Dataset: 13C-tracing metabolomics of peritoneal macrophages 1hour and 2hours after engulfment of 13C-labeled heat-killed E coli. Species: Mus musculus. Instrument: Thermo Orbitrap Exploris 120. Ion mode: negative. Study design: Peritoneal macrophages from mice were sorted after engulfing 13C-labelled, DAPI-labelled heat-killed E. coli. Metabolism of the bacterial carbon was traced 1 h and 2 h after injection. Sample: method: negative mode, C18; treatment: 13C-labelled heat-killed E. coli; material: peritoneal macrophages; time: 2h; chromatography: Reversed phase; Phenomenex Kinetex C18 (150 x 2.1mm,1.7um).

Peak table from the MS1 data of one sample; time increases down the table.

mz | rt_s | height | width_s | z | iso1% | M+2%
162.893 | 48 | 2.1e5 | 6 | - | - | -
174.992 | 48 | 9.2e4 | 55 | - | - | -
117.929 | 48 | 2.3e5 | 2 | - | - | -
130.087 | 48 | 2.0e5 | 3 | - | - | -
94.981 | 48 | 7.7e4 | 1 | - | - | -
160.977 | 48 | 7.6e4 | 56 | - | - | -
134.895 | 48 | 5.5e5 | 1 | - | - | -
101.024 | 48 | 1.6e5 | 2 | - | - | -
80.917 | 49 | 3.5e5 | 2 | - | - | -
83.025 | 49 | 2.1e5 | 2 | - | - | -
68.014 | 49 | 1.0e5 | 8 | - | - | -
126.965 | 49 | 3.9e5 | 2 | - | - | -
96.970 | 50 | 3.2e5 | 3 | - | - | -
130.087 | 50 | 1.6e5 | 1 | - | - | -
160.893 | 50 | 1.4e5 | 2 | - | - | -
136.892 | 50 | 1.3e5 | 2 | - | - | -
94.981 | 50 | 7.9e4 | 2 | - | - | -
134.895 | 51 | 5.1e5 | 4 | - | - | -
136.892 | 51 | 1.7e5 | 6 | - | - | -
80.917 | 51 | 3.7e5 | 2 | - | - | -
126.965 | 51 | 4.2e5 | 2 | - | - | -
103.040 | 51 | 2.8e5 | 6 | - | - | -
78.919 | 51 | 3.6e5 | 3 | - | - | -
101.024 | 52 | 1.6e5 | 2 | - | - | -
83.025 | 52 | 2.3e5 | 1 | - | - | -
162.893 | 52 | 1.9e5 | 4 | - | - | -
217.003 | 53 | 4.6e5 | 3 | - | - | -
80.917 | 53 | 3.6e5 | 3 | - | - | -
96.970 | 53 | 2.8e5 | 2 | - | - | -
94.981 | 53 | 8.0e4 | 9 | - | - | -
120.032 | 54 | 2.8e5 | 2 | - | - | -
83.025 | 54 | 2.6e5 | 3 | - | - | -
101.024 | 54 | 1.6e5 | 3 | - | - | -
78.919 | 54 | 3.6e5 | 3 | - | - | -
160.893 | 54 | 1.3e5 | 2 | - | - | -
126.965 | 55 | 4.3e5 | 2 | - | - | -
68.014 | 55 | 1.3e5 | 6 | - | - | -
194.906 | 55 | 3.4e5 | 45 | - | - | -
120.032 | 55 | 2.7e5 | 2 | - | - | -
80.917 | 55 | 3.8e5 | 1 | - | - | -
112.986 | 55 | 3.0e5 | 2 | - | - | -
118.927 | 55 | 5.8e4 | 7 | - | - | -
78.919 | 55 | 3.5e5 | 2 | - | - | -
162.893 | 55 | 2.1e5 | 3 | - | - | -
201.026 | 56 | 9.7e4 | 2 | - | - | -
177.968 | 56 | 2.4e5 | 15 | - | - | -
162.893 | 56 | 2.0e5 | 2 | - | - | -
159.894 | 56 | 1.3e5 | 2 | - | - | -
217.003 | 57 | 4.7e5 | 3 | - | - | -
103.040 | 57 | 2.9e5 | 2 | - | - | -
222.956 | 57 | 6.0e4 | 20 | - | - | -
237.871 | 57 | 5.8e4 | 55 | - | - | -
114.934 | 57 | 1.1e5 | 9 | - | - | -
78.919 | 57 | 3.4e5 | 2 | - | - | -
112.986 | 57 | 3.0e5 | 2 | - | - | -
120.032 | 57 | 2.7e5 | 1 | - | - | -
177.968 | 57 | 2.6e5 | 2 | - | - | -
101.024 | 57 | 1.5e5 | 3 | - | - | -
160.893 | 57 | 1.4e5 | 1 | - | - | -
115.040 | 57 | 9.3e4 | 8 | 1 | 11 | -
121.030 | 57 | 6.0e4 | 9 | - | - | -
126.965 | 58 | 4.2e5 | 2 | - | - | -
96.970 | 58 | 2.3e5 | 2 | - | - | -
117.929 | 58 | 2.1e5 | 2 | - | - | -
83.025 | 58 | 3.2e5 | 12 | - | - | -
98.025 | 58 | 9.1e4 | 12 | - | - | -
68.014 | 59 | 1.3e5 | 10 | 1 | 4 | -
109.041 | 59 | 6.2e4 | 8 | - | - | -
158.893 | 59 | 8.0e4 | 5 | - | - | -
101.024 | 59 | 1.5e5 | 2 | - | - | -
159.894 | 59 | 1.3e5 | 4 | - | - | -
201.026 | 59 | 9.6e4 | 1 | - | - | -
126.965 | 60 | 4.1e5 | 2 | - | - | -
177.968 | 60 | 2.4e5 | 4 | - | - | -
89.024 | 60 | 1.1e5 | 10 | - | - | -
112.986 | 60 | 3.1e5 | 3 | - | - | -
117.929 | 60 | 2.3e5 | 2 | - | - | -
109.041 | 60 | 5.4e4 | 3 | - | - | -
78.919 | 60 | 3.5e5 | 2 | - | - | -
103.040 | 60 | 3.0e5 | 4 | - | - | -
114.934 | 61 | 9.9e4 | 1 | - | - | -
120.032 | 61 | 2.9e5 | 3 | - | - | -
115.040 | 61 | 9.7e4 | 3 | 1 | 7 | -
112.986 | 61 | 3.1e5 | 1 | - | - | -
74.025 | 61 | 5.7e4 | 1 | - | - | -
217.003 | 62 | 4.2e5 | 3 | - | - | -
78.919 | 62 | 3.9e5 | 10 | - | - | -
120.032 | 62 | 2.8e5 | 2 | - | - | -
162.893 | 62 | 2.0e5 | 6 | - | - | -
80.917 | 62 | 3.7e5 | 4 | - | - | -
101.024 | 62 | 1.5e5 | 3 | - | - | -
160.893 | 62 | 1.3e5 | 2 | - | - | -
201.026 | 62 | 1.1e5 | 6 | - | - | -
114.934 | 62 | 9.7e4 | 3 | - | - | -
103.040 | 63 | 2.7e5 | 5 | - | - | -
159.894 | 63 | 1.3e5 | 1 | - | - | -
84.991 | 63 | 6.3e4 | 4 | - | - | -
159.894 | 63 | 1.3e5 | 1 | - | - | -
94.981 | 64 | 8.1e4 | 5 | - | - | -
158.893 | 64 | 7.6e4 | 8 | - | - | -
238.870 | 64 | 6.1e4 | 54 | - | - | -
156.895 | 64 | 1.2e5 | 56 | - | - | -
114.934 | 64 | 1.0e5 | 4 | - | - | -
126.965 | 65 | 4.3e5 | 8 | - | - | -
93.021 | 65 | 1.2e5 | 25 | - | - | -
116.972 | 65 | 1.0e5 | 10 | - | - | -
217.003 | 66 | 4.1e5 | 4 | - | - | -
121.030 | 66 | 6.2e4 | 6 | - | - | -
117.929 | 66 | 2.2e5 | 2 | - | - | -
240.871 | 66 | 9.1e4 | 54 | - | - | -
160.893 | 67 | 1.3e5 | 1 | - | - | -
118.927 | 67 | 6.0e4 | 12 | - | - | -
164.072 | 67 | 2.1e5 | 14 | - | - | -
162.893 | 67 | 2.0e5 | 3 | - | - | -
96.970 | 67 | 1.8e5 | 5 | - | - | -
120.032 | 68 | 2.7e5 | 1 | - | - | -
121.030 | 68 | 5.7e4 | 2 | - | - | -
134.895 | 68 | 3.6e5 | 2 | - | - | -
126.965 | 69 | 4.0e5 | 1 | - | - | -
94.981 | 69 | 7.9e4 | 2 | - | - | -
74.025 | 69 | 7.6e4 | 6 | - | - | -
112.986 | 69 | 2.9e5 | 2 | - | - | -
162.893 | 69 | 1.9e5 | 2 | - | - | -
80.917 | 70 | 3.9e5 | 4 | - | - | -
126.965 | 70 | 4.2e5 | 2 | - | - | -
201.026 | 70 | 1.3e5 | 5 | - | - | -
217.003 | 71 | 4.3e5 | 3 | - | - | -
160.893 | 71 | 1.3e5 | 2 | - | - | -
158.893 | 71 | 7.7e4 | 4 | - | - | -
112.986 | 71 | 3.0e5 | 1 | - | - | -
136.892 | 71 | 1.6e5 | 27 | - | - | -
160.893 | 71 | 1.4e5 | 2 | - | - | -
115.040 | 71 | 9.2e4 | 18 | - | - | -
80.917 | 72 | 3.9e5 | 3 | - | - | -
112.986 | 72 | 3.0e5 | 1 | - | - | -
98.025 | 72 | 9.3e4 | 7 | - | - | -
217.003 | 72 | 4.3e5 | 3 | - | - | -
162.893 | 72 | 2.0e5 | 5 | - | - | -
159.894 | 73 | 1.3e5 | 2 | - | - | -
187.010 | 73 | 1.0e5 | 20 | - | - | -
161.894 | 73 | 8.2e4 | 40 | - | - | -
147.959 | 73 | 6.2e4 | 3 | - | - | -
112.986 | 73 | 3.0e5 | 1 | - | - | -
126.965 | 73 | 4.2e5 | 6 | - | - | -
114.934 | 74 | 9.5e4 | 3 | - | - | -
84.991 | 74 | 6.3e4 | 32 | - | - | -
118.927 | 74 | 6.2e4 | 10 | - | - | -
160.893 | 74 | 1.4e5 | 29 | - | - | -
101.024 | 74 | 1.4e5 | 3 | - | - | -
93.021 | 74 | 1.1e5 | 6 | - | - | -
112.986 | 75 | 3.2e5 | 4 | - | - | -
158.893 | 75 | 7.8e4 | 5 | - | - | -
147.959 | 75 | 6.6e4 | 10 | - | - | -
103.040 | 76 | 2.5e5 | 5 | - | - | -
187.010 | 76 | 9.7e4 | 5 | - | - | -
98.025 | 76 | 8.2e4 | 3 | - | - | -
101.024 | 76 | 1.5e5 | 5 | - | - | -
68.014 | 76 | 1.3e5 | 11 | - | - | -
176.950 | 76 | 6.3e4 | 35 | - | - | -
134.895 | 77 | 4.4e5 | 1 | - | - | -
94.981 | 77 | 8.9e4 | 9 | - | - | -
217.003 | 77 | 4.1e5 | 4 | - | - | -
66.010 | 77 | 9.1e4 | 43 | - | - | -
80.002 | 77 | 6.7e4 | 1 | - | - | -
126.965 | 78 | 4.2e5 | 3 | - | - | -
201.026 | 78 | 1.3e5 | 15 | - | - | -
112.986 | 78 | 2.9e5 | 2 | - | - | -
75.009 | 78 | 1.3e5 | 42 | - | - | -
68.014 | 78 | 1.2e5 | 4 | - | - | -
98.025 | 78 | 8.4e4 | 2 | - | - | -
103.040 | 79 | 2.7e5 | 10 | - | - | -
162.893 | 79 | 2.0e5 | 6 | - | - | -
83.025 | 80 | 2.5e5 | 3 | - | - | -
98.025 | 80 | 9.5e4 | 2 | - | - | -
96.970 | 80 | 1.4e5 | 9 | - | - | -
176.950 | 80 | 6.6e4 | 7 | - | - | -
126.965 | 81 | 4.1e5 | 1 | - | - | -
112.986 | 81 | 2.9e5 | 2 | - | - | -
158.893 | 81 | 7.5e4 | 8 | - | - | -
80.002 | 81 | 7.1e4 | 4 | - | - | -
93.021 | 81 | 1.1e5 | 6 | - | - | -
126.965 | 81 | 4.3e5 | 2 | - | - | -
120.032 | 81 | 3.0e5 | 11 | - | - | -
101.024 | 81 | 1.3e5 | 3 | - | - | -
141.017 | 82 | 5.7e5 | 2 | - | - | -
134.895 | 82 | 4.0e5 | 4 | - | - | -
83.025 | 82 | 2.6e5 | 5 | - | - | -
74.025 | 82 | 6.9e4 | 45 | - | - | -
112.986 | 84 | 2.9e5 | 4 | - | - | -
136.892 | 85 | 1.3e5 | 2 | - | - | -
98.025 | 86 | 9.1e4 | 6 | - | - | -
114.934 | 86 | 1.0e5 | 4 | - | - | -
120.032 | 87 | 2.9e5 | 12 | - | - | -
126.965 | 87 | 4.2e5 | 3 | - | - | -
93.021 | 87 | 1.2e5 | 5 | - | - | -
159.894 | 88 | 1.3e5 | 19 | - | - | -
126.965 | 88 | 4.4e5 | 2 | - | - | -
112.986 | 88 | 3.2e5 | 2 | - | - | -
158.893 | 88 | 7.2e4 | 1 | - | - | -
234.872 | 89 | 5.4e4 | 53 | - | - | -
126.965 | 90 | 4.3e5 | 3 | - | - | -
187.010 | 90 | 1.0e5 | 1 | - | - | -
114.934 | 90 | 1.0e5 | 3 | - | - | -
96.960 | 90 | 6.4e4 | 10 | - | - | -
101.024 | 90 | 1.4e5 | 6 | - | - | -
66.010 | 90 | 8.8e4 | 2 | - | - | -
158.893 | 90 | 7.1e4 | 4 | - | - | -
118.927 | 91 | 5.7e4 | 11 | - | - | -
136.892 | 91 | 1.5e5 | 3 | - | - | -
98.025 | 91 | 8.1e4 | 3 | - | - | -
161.022 | 91 | 8.1e4 | 18 | - | - | -
187.010 | 92 | 1.0e5 | 2 | 1 | 7 | -
126.965 | 93 | 4.4e5 | 2 | - | - | -
98.025 | 93 | 8.1e4 | 1 | - | - | -
132.923 | 94 | 6.9e4 | 6 | - | - | -
134.895 | 94 | 4.8e5 | 5 | - | - | -
115.040 | 94 | 9.1e4 | 6 | - | - | -
80.002 | 94 | 8.1e4 | 16 | - | - | -
134.895 | 95 | 4.8e5 | 1 | - | - | -
75.009 | 95 | 1.1e5 | 5 | - | - | -
127.001 | 95 | 4.3e5 | 24 | - | - | -
126.965 | 95 | 4.1e5 | 3 | - | - | -
101.024 | 95 | 1.4e5 | 6 | - | - | -
98.025 | 95 | 9.0e4 | 9 | - | - | -
121.030 | 95 | 7.0e4 | 1 | - | - | -
78.919 | 96 | 3.7e5 | 26 | - | - | -
158.893 | 96 | 6.3e4 | 10 | - | - | -
112.986 | 97 | 3.7e5 | 8 | - | - | -
115.040 | 97 | 1.1e5 | 4 | 1 | 7 | -
207.942 | 97 | 6.8e4 | 44 | - | - | -
177.968 | 98 | 3.1e5 | 37 | - | - | -
93.021 | 98 | 1.3e5 | 10 | - | - | -
201.026 | 98 | 1.3e5 | 11 | - | - | -
68.014 | 98 | 1.1e5 | 3 | - | - | -
132.923 | 98 | 5.2e4 | 5 | - | - | -
126.965 | 99 | 4.2e5 | 2 | - | - | -
134.895 | 99 | 3.7e5 | 1 | - | - | -
103.040 | 100 | 4.7e5 | 11 | - | - | -
112.986 | 100 | 3.6e5 | 3 | - | - | -
115.040 | 100 | 9.9e4 | 1 | - | - | -
187.098 | 100 | 1.7e5 | 1 | 1 | 10 | -
75.009 | 100 | 7.7e4 | 4 | - | - | -
83.025 | 100 | 2.4e5 | 6 | - | - | -
134.047 | 101 | 2.8e5 | 1 | - | - | -
163.953 | 101 | 8.0e4 | 40 | - | - | -
199.007 | 101 | 1.3e5 | 1 | - | - | -
221.958 | 101 | 2.5e5 | 64 | - | - | -
207.942 | 101 | 7.1e4 | 10 | - | - | -
176.970 | 102 | 8.7e4 | 66 | - | - | -
176.950 | 102 | 8.5e4 | 22 | - | - | -
247.119 | 102 | 6.8e4 | 1 | - | - | -
164.072 | 102 | 6.7e4 | 1 | - | - | -
172.994 | 102 | 6.1e4 | 3 | 1 | 18 | -
217.003 | 102 | 5.1e5 | 31 | - | - | -
187.010 | 102 | 1.4e5 | 4 | - | - | -
204.086 | 102 | 5.5e4 | 2 | - | - | -
116.907 | 102 | 1.8e5 | 1 | - | - | -
118.904 | 102 | 1.8e5 | 2 | - | - | -
232.975 | 102 | 1.4e5 | 67 | - | - | -
201.113 | 102 | 1.4e5 | 2 | - | - | -
160.897 | 102 | 7.1e4 | 1 | - | - | -
268.059 | 102 | 6.9e4 | 1 | - | - | -
120.901 | 102 | 5.6e4 | 1 | - | - | -
109.041 | 102 | 5.2e4 | 6 | - | - | -
273.098 | 102 | 1.9e5 | 2 | 1 | 13 | -
218.960 | 102 | 7.2e4 | 65 | - | - | -
199.098 | 102 | 6.9e4 | 11 | - | - | -
375.166 | 102 | 6.7e4 | 1 | - | - | -
267.081 | 102 | 5.6e4 | 1 | - | - | -
275.114 | 103 | 2.4e5 | 1 | 1 | 12 | -
220.960 | 103 | 1.9e5 | 67 | 1 | 8 | 44
375.039 | 103 | 8.0e4 | 1 | - | - | -
177.968 | 103 | 3.5e5 | 9 | - | - | -
259.119 | 103 | 2.7e5 | 2 | 1 | 13 | -
143.916 | 103 | 2.5e5 | 18 | - | - | -
85.029 | 103 | 2.2e5 | 1 | - | - | -
257.103 | 103 | 1.1e5 | 2 | - | - | -
243.171 | 103 | 8.1e4 | 2 | - | - | -
414.236 | 103 | 7.6e4 | 1 | - | - | -
192.017 | 103 | 5.8e4 | 1 | - | - | -
261.134 | 103 | 4.8e5 | 1 | 1 | 12 | 10
213.012 | 103 | 8.5e4 | 1 | - | - | -
99.926 | 103 | 8.2e4 | 16 | - | - | -
229.108 | 103 | 6.6e4 | 10 | - | - | -
185.028 | 104 | 2.1e5 | 1 | - | - | -
360.239 | 104 | 9.4e4 | 1 | - | - | -
160.939 | 104 | 7.5e4 | 17 | - | - | -
389.182 | 104 | 5.7e4 | 2 | - | - | -
199.025 | 104 | 5.6e4 | 1 | - | - | -
236.971 | 104 | 3.6e5 | 69 | - | - | -
188.972 | 104 | 2.2e5 | 65 | - | - | -
174.955 | 104 | 1.8e5 | 65 | - | - | -
206.944 | 104 | 7.2e4 | 13 | - | - | -
256.155 | 104 | 7.0e4 | 1 | - | - | -
207.012 | 104 | 3.4e5 | 1 | - | - | -
182.010 | 104 | 2.6e5 | 2 | - | - | -
201.026 | 104 | 1.7e5 | 9 | - | - | -
353.049 | 104 | 1.4e5 | 1 | - | - | -
187.010 | 104 | 1.4e5 | 5 | - | - | -
178.067 | 104 | 1.3e5 | 2 | - | - | -
273.134 | 104 | 8.7e4 | 6 | - | - | -
277.156 | 104 | 8.3e4 | 1 | - | - | -
206.033 | 104 | 7.0e4 | 1 | - | - | -
200.020 | 104 | 5.7e4 | 1 | - | - | -
212.979 | 105 | 5.6e5 | 1 | 1 | 5 | -
157.087 | 105 | 1.3e5 | 14 | - | - | -
183.005 | 105 | 8.8e4 | 2 | - | - | -
213.015 | 105 | 8.7e4 | 2 | - | - | -
545.767 | 105 | 8.3e4 | 2 | 2 | 70 | -
209.095 | 105 | 8.2e4 | 1 | - | - | -
231.124 | 105 | 6.9e4 | 2 | - | - | -
145.043 | 105 | 4.6e5 | 2 | 1 | 12 | -
361.150 | 105 | 3.0e5 | 1 | - | - | -
243.124 | 105 | 1.9e5 | 5 | 1 | 12 | -
159.103 | 105 | 1.6e5 | 2 | - | - | -
185.075 | 105 | 1.2e5 | 1 | - | - | -
241.996 | 105 | 1.0e5 | 1 | - | - | -
231.160 | 105 | 9.5e4 | 2 | - | - | -
403.197 | 105 | 9.4e4 | 2 | - | - | -
213.041 | 105 | 7.1e4 | 1 | - | - | -
238.969 | 105 | 6.5e4 | 69 | - | - | -
183.103 | 105 | 2.4e5 | 3 | 1 | 10 | -
287.150 | 105 | 1.7e5 | 2 | - | - | -
214.145 | 105 | 4.7e5 | 2 | 1 | 13 | -
173.118 | 105 | 3.5e5 | 5 | 1 | 11 | -
115.921 | 105 | 1.2e5 | 10 | - | - | -
297.171 | 105 | 1.0e5 | 2 | - | - | -
295.122 | 105 | 1.0e5 | 1 | - | - | -
192.083 | 105 | 9.7e4 | 2 | - | - | -
144.923 | 105 | 8.8e4 | 11 | - | - | -
213.880 | 105 | 7.0e4 | 4 | - | - | -
217.108 | 105 | 5.8e4 | 7 | - | - | -
275.150 | 105 | 5.8e4 | 7 | - | - | -
165.056 | 105 | 5.5e4 | 2 | - | - | -
209.112 | 105 | 5.4e4 | 3 | - | - | -
341.160 | 105 | 5.2e4 | 2 | - | - | -
207.106 | 106 | 3.4e5 | 1 | - | - | -
177.903 | 106 | 6.1e4 | 5 | - | - | -
461.167 | 106 | 6.0e4 | 2 | - | - | -
227.057 | 106 | 5.9e4 | 2 | - | - | -
244.985 | 106 | 5.4e4 | 1 | - | - | -
262.033 | 106 | 1.2e5 | 6 | - | - | -
280.000 | 106 | 7.2e4 | 7 | - | - | -
173.037 | 106 | 7.0e4 | 2 | - | - | -
235.979 | 106 | 6.2e4 | 51 | - | - | -
78.919 | 106 | 3.8e5 | 3 | - | - | -
234.064 | 106 | 2.7e5 | 1 | 2 | 26 | -
239.129 | 106 | 1.7e5 | 2 | - | - | -
211.098 | 106 | 1.1e5 | 5 | - | - | -
257.139 | 106 | 1.1e5 | 6 | - | - | -
227.041 | 106 | 9.7e4 | 3 | - | - | -
181.087 | 106 | 7.3e4 | 3 | - | - | -
213.026 | 106 | 7.3e4 | 2 | - | - | -
195.139 | 106 | 5.2e4 | 3 | - | - | -
236.096 | 107 | 4.1e5 | 1 | - | - | -
213.113 | 107 | 9.7e4 | 5 | - | - | -
197.020 | 107 | 7.8e4 | 2 | - | - | -
255.124 | 107 | 7.1e4 | 7 | - | - | -
168.103 | 107 | 6.5e4 | 3 | - | - | -
218.986 | 107 | 5.9e4 | 2 | - | - | -
483.152 | 107 | 2.4e5 | 2 | 1 | 26 | -
283.119 | 107 | 2.2e5 | 3 | - | - | -
245.139 | 107 | 2.1e5 | 3 | - | - | -
247.072 | 107 | 1.8e5 | 2 | 2 | 33 | -
329.124 | 107 | 1.1e5 | 3 | - | - | -
269.140 | 107 | 9.9e4 | 9 | - | - | -
319.095 | 107 | 9.4e4 | 2 | - | - | -
224.056 | 107 | 6.5e4 | 1 | - | - | -
157.069 | 107 | 5.9e4 | 4 | - | - | -
80.917 | 107 | 4.4e5 | 30 | - | - | -
185.082 | 107 | 3.3e5 | 3 | 1 | 15 | -
101.024 | 107 | 2.6e5 | 24 | - | - | -
417.213 | 107 | 1.8e5 | 2 | - | - | -
343.140 | 107 | 1.5e5 | 4 | - | - | -
175.080 | 107 | 1.1e5 | 4 | - | - | -
331.140 | 107 | 1.1e5 | 2 | - | - | -
242.070 | 107 | 1.0e5 | 2 | - | - | -
303.145 | 107 | 9.8e4 | 4 | - | - | -
505.134 | 107 | 7.1e4 | 2 | - | - | -
347.047 | 107 | 5.7e4 | 1 | - | - | -
281.143 | 107 | 2.7e5 | 2 | - | - | -
189.077 | 107 | 2.7e5 | 2 | - | - | -
357.977 | 107 | 2.6e5 | 5 | - | - | -
163.840 | 107 | 2.4e5 | 11 | - | - | -
322.000 | 107 | 2.2e5 | 6 | 1 | 26 | -
289.129 | 107 | 1.3e5 | 3 | - | - | -
217.010 | 107 | 1.2e5 | 2 | - | - | -
317.124 | 107 | 8.8e4 | 5 | - | - | -
319.140 | 107 | 8.1e4 | 4 | - | - | -
687.272 | 107 | 7.9e4 | 1 | - | - | -
201.077 | 107 | 7.8e4 | 5 | - | - | -
227.092 | 107 | 6.5e4 | 6 | - | - | -
342.998 | 107 | 6.2e4 | 6 | - | - | -
510.183 | 107 | 5.7e4 | 1 | - | - | -
519.149 | 108 | 4.9e5 | 2 | 1 | 23 | -
257.103 | 108 | 4.3e5 | 4 | - | - | -
149.061 | 108 | 3.7e5 | 4 | 1 | 13 | -
87.009 | 108 | 2.8e5 | 4 | - | - | -
100.934 | 108 | 1.5e5 | 14 | - | - | -
354.031 | 108 | 1.0e5 | 3 | - | - | -
